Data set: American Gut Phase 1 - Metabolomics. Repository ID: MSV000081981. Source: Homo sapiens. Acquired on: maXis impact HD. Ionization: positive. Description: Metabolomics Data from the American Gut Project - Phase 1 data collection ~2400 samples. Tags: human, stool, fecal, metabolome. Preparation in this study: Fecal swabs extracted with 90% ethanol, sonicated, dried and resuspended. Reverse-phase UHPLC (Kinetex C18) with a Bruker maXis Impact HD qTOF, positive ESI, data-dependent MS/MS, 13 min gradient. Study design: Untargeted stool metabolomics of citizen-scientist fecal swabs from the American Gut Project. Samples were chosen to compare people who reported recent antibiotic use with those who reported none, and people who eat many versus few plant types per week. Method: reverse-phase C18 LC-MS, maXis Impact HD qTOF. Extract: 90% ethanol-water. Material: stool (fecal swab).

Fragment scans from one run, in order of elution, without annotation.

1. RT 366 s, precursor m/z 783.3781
783.3813  1.000; 781.3983  0.696; 663.3384  0.219; 723.3516  0.147; 721.3812  0.141; 89.0607  0.135; 661.3549  0.129; 543.2981  0.125; 279.2116  0.116; 129.0714  0.105; 780.5192  0.104; 603.3186  0.094; 779.5048  0.090; 133.0864  0.087.

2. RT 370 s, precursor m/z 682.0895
680.4321  1.000; 682.0922  0.861; 89.0596  0.616; 680.0996  0.603; 133.0882  0.526; 177.1121  0.334; 247.2092  0.256; 679.4225  0.251; 121.0666  0.212; 291.2329  0.197; 674.4188  0.197; 451.2304  0.190; 188.1043  0.174; 166.0930  0.173.

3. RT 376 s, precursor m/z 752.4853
752.4857  1.000; 749.4525  0.045; 749.9494  0.039; 551.3062  0.029; 228.2051  0.020; 227.2021  0.019; 133.0870  0.018; 750.4529  0.018; 89.0599  0.013; 177.1136  0.013.

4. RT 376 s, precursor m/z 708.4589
708.4591  1.000; 705.4244  0.040; 507.2783  0.034; 705.9261  0.032; 133.0872  0.018; 89.0601  0.016; 177.1128  0.014; 227.2020  0.013; 228.2046  0.013.

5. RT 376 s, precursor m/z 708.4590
708.4593  1.000; 507.2788  0.032; 705.4257  0.025; 705.9258  0.023; 227.2022  0.014.

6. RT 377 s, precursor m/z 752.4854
752.4855  1.000; 749.9522  0.031; 551.3043  0.027; 227.2016  0.022; 228.2037  0.020; 749.4542  0.020; 89.0603  0.019; 750.4603  0.014.

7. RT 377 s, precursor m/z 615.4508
227.2012  1.000; 228.2044  0.147; 615.4508  0.130; 597.4218  0.107; 133.0865  0.058; 89.0600  0.041; 598.4252  0.037.

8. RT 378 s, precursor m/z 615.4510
227.2015  1.000; 615.4504  0.174; 228.2047  0.161; 597.4211  0.155; 133.0863  0.061; 598.4254  0.053; 89.0599  0.046.

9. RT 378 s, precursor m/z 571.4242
227.2014  1.000; 553.3958  0.172; 228.2046  0.158; 571.4261  0.104; 554.3977  0.050; 133.0865  0.042; 89.0603  0.035.

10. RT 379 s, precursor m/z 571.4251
227.2013  1.000; 228.2046  0.168; 553.3947  0.143; 571.4250  0.086; 133.0866  0.046; 554.3975  0.043; 89.0602  0.041.

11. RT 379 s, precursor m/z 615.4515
227.2014  1.000; 228.2051  0.157; 597.4222  0.122; 615.4518  0.119; 133.0863  0.047; 598.4251  0.042; 89.0603  0.039.

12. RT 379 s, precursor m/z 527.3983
227.2013  1.000; 228.2045  0.168; 509.3683  0.152; 527.3974  0.057; 510.3728  0.043; 133.0862  0.033.

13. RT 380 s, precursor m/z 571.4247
227.2013  1.000; 228.2045  0.164; 553.3949  0.132; 571.4244  0.091; 133.0860  0.044; 554.3984  0.041; 89.0598  0.037.

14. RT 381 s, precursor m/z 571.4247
227.2013  1.000; 228.2043  0.155; 553.3961  0.144; 571.4239  0.089; 554.3979  0.048; 133.0867  0.038; 89.0598  0.037.

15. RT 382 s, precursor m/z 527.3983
227.2012  1.000; 509.3688  0.156; 228.2045  0.147; 527.3988  0.054; 510.3725  0.051; 89.0601  0.034.

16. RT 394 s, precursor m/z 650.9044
650.9078  1.000; 648.4376  0.629; 133.0855  0.489; 325.2754  0.477; 591.3304  0.434; 648.9535  0.343; 89.0624  0.340; 531.2923  0.337; 649.3894  0.337; 121.0645  0.317; 407.1996  0.306; 177.1110  0.286; 471.2759  0.237; 247.2076  0.223.

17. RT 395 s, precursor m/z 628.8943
628.8975  1.000; 241.2149  0.684; 626.4214  0.642; 89.0596  0.618; 133.0856  0.598; 626.9203  0.368; 309.2757  0.302; 389.2714  0.302; 121.0636  0.216; 177.1144  0.186; 320.2796  0.172; 85.1028  0.169; 227.1983  0.167; 627.3760  0.167.

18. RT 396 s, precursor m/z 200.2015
200.2025  1.000; 128.9484  0.119; 85.1026  0.057; 177.9261  0.036; 95.0817  0.028; 159.9464  0.028; 97.1013  0.026.

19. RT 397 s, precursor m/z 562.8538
562.8514  1.000; 85.1021  0.383; 311.2050  0.295; 560.8786  0.283; 505.2762  0.260; 268.1504  0.243; 560.3726  0.217; 247.2059  0.214; 127.1510  0.190; 505.3034  0.190; 165.0901  0.188; 379.2821  0.183; 560.6645  0.183; 93.0687  0.169.

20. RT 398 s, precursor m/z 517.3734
517.3726  1.000; 514.3345  0.052; 514.2961  0.046; 247.2026  0.045; 514.8129  0.042; 221.1475  0.041; 267.1868  0.039; 89.0614  0.038; 499.3704  0.038; 515.3121  0.038; 508.2912  0.031; 271.1593  0.030; 85.1042  0.025; 505.2631  0.025.

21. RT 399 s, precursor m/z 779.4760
779.4750  1.000; 227.2018  0.137; 775.5182  0.055; 228.2045  0.040; 776.5058  0.039; 133.0859  0.034; 777.4981  0.034; 543.3295  0.032; 777.4114  0.031; 723.3893  0.028; 325.2755  0.023; 777.4609  0.022; 663.3728  0.021; 776.9452  0.020.

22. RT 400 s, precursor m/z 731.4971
227.2020  1.000; 731.4999  0.253; 228.2032  0.199; 133.0869  0.069; 355.2667  0.031.

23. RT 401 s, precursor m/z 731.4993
227.2002  1.000; 731.4969  0.217; 228.2043  0.189; 133.0863  0.094; 205.1090  0.036; 229.2066  0.033.

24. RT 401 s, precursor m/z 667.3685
227.2015  1.000; 667.3658  0.881; 607.3480  0.286; 665.3858  0.240; 547.3239  0.228; 427.2830  0.187; 325.2747  0.186; 228.2036  0.158; 608.3386  0.112; 177.1111  0.107; 133.0855  0.100; 487.3107  0.096; 548.3299  0.065; 255.2356  0.062.

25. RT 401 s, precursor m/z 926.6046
926.6057  1.000; 923.4902  0.237; 227.1986  0.184; 923.0025  0.177; 247.2160  0.175; 291.2310  0.172; 924.5219  0.143; 922.5606  0.138; 147.0768  0.123; 89.0596  0.116; 133.0867  0.109; 565.3507  0.095; 923.5471  0.090; 248.2120  0.082.

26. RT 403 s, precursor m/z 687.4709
227.2010  1.000; 687.4694  0.268; 228.2034  0.142; 133.0852  0.058; 89.0604  0.033.

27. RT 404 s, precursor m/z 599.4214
227.2017  1.000; 599.4203  0.245; 228.2047  0.135; 133.0843  0.030.

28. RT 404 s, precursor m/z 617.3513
617.3513  1.000; 540.0067  0.658; 393.9691  0.551; 245.9370  0.426; 475.9936  0.348; 477.9889  0.298; 246.9201  0.289; 331.9561  0.288; 329.9591  0.276; 413.9750  0.258; 558.0125  0.248; 247.9314  0.245; 267.9411  0.235; 455.9876  0.228.

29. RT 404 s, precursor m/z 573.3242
573.3238  1.000; 570.4568  0.134; 255.2333  0.124; 501.3097  0.108; 570.3993  0.066; 133.0839  0.063; 391.2825  0.062; 570.3530  0.055; 499.3263  0.054; 102.0687  0.046; 81.0684  0.044; 571.3382  0.043; 227.1993  0.040; 570.8705  0.040.

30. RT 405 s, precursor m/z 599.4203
227.2005  1.000; 228.2056  0.168; 599.4161  0.115.
